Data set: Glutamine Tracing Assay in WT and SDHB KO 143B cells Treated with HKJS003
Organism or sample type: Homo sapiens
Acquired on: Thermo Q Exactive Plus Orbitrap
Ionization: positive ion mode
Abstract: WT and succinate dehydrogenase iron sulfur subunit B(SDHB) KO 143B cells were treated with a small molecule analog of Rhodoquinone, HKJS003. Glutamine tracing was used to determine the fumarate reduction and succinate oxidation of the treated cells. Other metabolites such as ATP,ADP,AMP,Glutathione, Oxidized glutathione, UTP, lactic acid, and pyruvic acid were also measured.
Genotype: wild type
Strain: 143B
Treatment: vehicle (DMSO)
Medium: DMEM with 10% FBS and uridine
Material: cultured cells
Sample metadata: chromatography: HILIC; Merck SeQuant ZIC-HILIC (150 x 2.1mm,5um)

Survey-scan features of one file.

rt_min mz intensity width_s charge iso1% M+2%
14.29 88.076 5.2e6 7 - - -
14.39 74.097 2.2e7 7 - - -
14.39 90.092 1.6e6 93 - - -
14.39 96.081 7.8e5 55 - - -
14.48 74.097 2.1e7 6 - - -
14.63 74.097 2.1e7 7 - - -
14.65 88.076 5.9e6 16 - - -
14.68 74.097 2.2e7 9 - - -
14.87 74.097 2.2e7 19 - - -
14.97 88.076 6.2e6 20 - - -
15.21 74.097 2.3e7 13 - - -
15.21 158.165 1.2e6 68 1 10 -
15.40 90.092 1.8e6 77 - - -
15.52 88.076 6.3e6 25 - - -
15.52 83.061 6.1e5 14 - - -
15.64 74.097 2.0e7 10 - - -
15.79 74.097 2.3e7 6 - - -
15.88 74.097 2.3e7 7 - - -
15.95 88.076 6.4e6 32 - - -
15.98 74.097 2.5e7 10 - - -
16.29 74.097 2.3e7 6 - - -
16.41 74.097 2.2e7 12 - - -
